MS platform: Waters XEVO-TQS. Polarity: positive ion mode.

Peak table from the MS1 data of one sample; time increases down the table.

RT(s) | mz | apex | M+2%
15 | 183.567 | 9.9e7 | -
15 | 130.159 | 6.5e7 | -
15 | 129.903 | 6.1e7 | -
15 | 130.095 | 6.0e7 | -
15 | 129.967 | 5.9e7 | -
15 | 130.031 | 5.9e7 | -
15 | 129.839 | 5.6e7 | -
15 | 130.287 | 5.3e7 | -
15 | 130.351 | 5.3e7 | -
15 | 129.711 | 5.0e7 | -
15 | 129.775 | 5.0e7 | -
15 | 130.223 | 4.7e7 | -
15 | 84.178 | 4.4e7 | -
15 | 84.242 | 4.2e7 | -
15 | 130.415 | 4.2e7 | -
15 | 84.114 | 4.2e7 | -
15 | 83.858 | 4.0e7 | -
15 | 84.050 | 3.9e7 | -
15 | 129.647 | 3.9e7 | -
15 | 83.986 | 3.9e7 | -
15 | 83.794 | 3.5e7 | -
15 | 129.583 | 3.5e7 | -
15 | 130.479 | 2.8e7 | -
17 | 144.120 | 7.7e7 | -
17 | 143.671 | 6.4e7 | -
17 | 161.474 | 5.2e7 | -
17 | 117.351 | 5.0e7 | -
17 | 218.914 | 4.8e7 | -
17 | 117.095 | 1.7e7 | -
17 | 158.912 | 1.5e7 | -
19 | 122.346 | 1.3e8 | -
19 | 161.730 | 1.3e8 | -
19 | 117.543 | 1.3e8 | -
19 | 121.706 | 1.3e8 | -
19 | 162.499 | 1.3e8 | -
19 | 122.410 | 1.3e8 | -
19 | 144.952 | 1.3e8 | -
19 | 134.130 | 1.3e8 | -
19 | 145.016 | 1.2e8 | -
19 | 145.080 | 1.2e8 | -
19 | 134.066 | 1.2e8 | -
19 | 144.824 | 1.2e8 | -
19 | 133.938 | 1.2e8 | -
19 | 144.760 | 1.2e8 | -
19 | 145.144 | 1.2e8 | -
19 | 144.504 | 1.2e8 | -
19 | 134.258 | 1.2e8 | -
19 | 134.002 | 1.2e8 | -
19 | 144.888 | 1.2e8 | -
19 | 144.568 | 1.2e8 | -
19 | 144.696 | 1.2e8 | -
19 | 144.632 | 1.2e8 | -
19 | 134.322 | 1.2e8 | -
19 | 129.071 | 1.2e8 | -
19 | 145.272 | 1.1e8 | -
19 | 129.135 | 1.1e8 | -
19 | 128.878 | 1.1e8 | -
19 | 133.809 | 1.1e8 | -
19 | 128.942 | 1.1e8 | -
19 | 144.440 | 1.1e8 | -
19 | 121.642 | 1.1e8 | -
19 | 129.007 | 1.1e8 | -
19 | 145.208 | 1.1e8 | -
19 | 103.519 | 1.1e8 | -
19 | 128.750 | 1.1e8 | -
19 | 117.479 | 1.1e8 | -
19 | 129.199 | 1.0e8 | -
19 | 129.263 | 1.0e8 | -
19 | 119.977 | 9.8e7 | -
19 | 120.297 | 9.7e7 | -
19 | 120.169 | 9.7e7 | -
19 | 128.686 | 9.6e7 | -
19 | 120.041 | 9.6e7 | -
19 | 120.105 | 9.4e7 | -
19 | 144.376 | 9.3e7 | -
19 | 121.578 | 9.3e7 | -
19 | 120.233 | 9.1e7 | -
19 | 119.849 | 9.0e7 | -
19 | 119.913 | 8.9e7 | -
19 | 160.770 | 8.9e7 | -
19 | 160.834 | 8.8e7 | -
19 | 119.785 | 8.8e7 | -
19 | 120.425 | 8.5e7 | -
19 | 161.026 | 8.2e7 | -
19 | 145.336 | 8.2e7 | -
19 | 120.361 | 8.1e7 | -
19 | 160.898 | 8.0e7 | -
19 | 160.962 | 7.9e7 | -
19 | 160.642 | 7.9e7 | -
19 | 161.090 | 7.7e7 | -
19 | 128.558 | 7.7e7 | -
19 | 144.312 | 7.6e7 | -
19 | 144.248 | 7.6e7 | -
19 | 143.992 | 7.5e7 | -
19 | 117.415 | 7.5e7 | -
19 | 160.577 | 7.4e7 | -
19 | 160.706 | 7.3e7 | -
19 | 161.154 | 7.3e7 | -
19 | 128.494 | 7.1e7 | -
19 | 161.218 | 7.1e7 | -
19 | 119.721 | 7.0e7 | -
19 | 160.513 | 7.0e7 | -
19 | 132.016 | 6.7e7 | -
19 | 161.282 | 6.6e7 | -
19 | 132.080 | 6.5e7 | -
19 | 132.208 | 6.4e7 | -
19 | 131.824 | 6.3e7 | -
19 | 132.144 | 6.2e7 | -
19 | 131.952 | 6.2e7 | -
19 | 119.337 | 6.0e7 | -
19 | 118.952 | 6.0e7 | -
19 | 131.888 | 6.0e7 | -
19 | 122.539 | 6.0e7 | -
19 | 132.273 | 5.8e7 | -
19 | 119.657 | 5.7e7 | -
19 | 105.055 | 5.5e7 | -
19 | 131.760 | 5.3e7 | -
19 | 104.991 | 5.1e7 | -
19 | 132.401 | 5.1e7 | -
19 | 120.489 | 5.1e7 | -
19 | 104.863 | 5.0e7 | -
19 | 128.430 | 5.0e7 | -
19 | 121.514 | 4.9e7 | -
19 | 102.046 | 4.8e7 | -
19 | 119.593 | 4.7e7 | -
19 | 161.346 | 4.6e7 | -
19 | 131.696 | 4.6e7 | -
19 | 102.110 | 4.5e7 | -
19 | 102.174 | 4.5e7 | -
19 | 131.632 | 4.4e7 | -
19 | 101.853 | 4.3e7 | -
19 | 132.465 | 4.2e7 | -
19 | 119.529 | 4.2e7 | -
19 | 102.238 | 4.0e7 | -
19 | 290.887 | 3.9e7 | -
19 | 101.917 | 3.9e7 | -
19 | 101.982 | 3.9e7 | -
19 | 291.015 | 3.8e7 | -
19 | 102.302 | 3.7e7 | -
19 | 117.287 | 3.4e7 | -
19 | 290.951 | 3.3e7 | -
19 | 291.207 | 3.3e7 | -
19 | 101.725 | 3.2e7 | -
19 | 101.789 | 3.1e7 | -
19 | 121.450 | 3.1e7 | -
19 | 158.144 | 3.0e7 | -
19 | 101.661 | 3.0e7 | -
19 | 158.016 | 2.9e7 | -
19 | 158.208 | 2.8e7 | -
19 | 117.223 | 2.8e7 | -
19 | 157.888 | 2.8e7 | -
19 | 131.568 | 2.8e7 | -
19 | 157.760 | 2.6e7 | -
19 | 147.001 | 2.4e7 | -
19 | 157.952 | 2.4e7 | -
19 | 146.937 | 2.4e7 | -
19 | 146.809 | 2.4e7 | -
19 | 147.065 | 2.3e7 | -
19 | 146.745 | 2.3e7 | -
19 | 157.696 | 2.3e7 | -
19 | 147.130 | 2.2e7 | -
19 | 156.415 | 2.2e7 | -
19 | 158.336 | 2.1e7 | -
19 | 146.873 | 2.1e7 | -
19 | 146.681 | 2.0e7 | -
19 | 147.194 | 2.0e7 | -
19 | 147.258 | 1.9e7 | -
19 | 101.597 | 1.9e7 | -
19 | 131.504 | 1.8e7 | -
19 | 146.553 | 1.6e7 | -
19 | 157.632 | 1.6e7 | -
21 | 121.770 | 1.3e8 | -
21 | 147.322 | 1.2e7 | -
21 | 174.986 | 1.0e7 | -
21 | 147.450 | 9.2e6 | -
21 | 147.386 | 9.1e6 | -
23 | 132.913 | 9.4e6 | -
23 | 132.785 | 9.2e6 | -
23 | 116.199 | 8.7e6 | -
25 | 156.159 | 3.9e7 | -
25 | 156.095 | 3.9e7 | -
25 | 156.031 | 3.6e7 | -
25 | 155.839 | 3.3e7 | -
25 | 156.223 | 3.3e7 | -
25 | 156.287 | 3.3e7 | -
25 | 155.775 | 3.1e7 | -
25 | 155.711 | 3.0e7 | -
25 | 156.351 | 2.9e7 | -
25 | 155.647 | 2.9e7 | -
25 | 155.583 | 2.1e7 | -
25 | 109.923 | 1.8e7 | -
25 | 110.051 | 1.7e7 | -
25 | 110.179 | 1.6e7 | -
25 | 109.795 | 1.5e7 | -
25 | 110.115 | 1.5e7 | -
25 | 109.730 | 1.5e7 | -
25 | 110.243 | 1.4e7 | -
25 | 156.479 | 1.3e7 | -
25 | 133.105 | 1.2e7 | -
25 | 132.593 | 9.7e6 | -
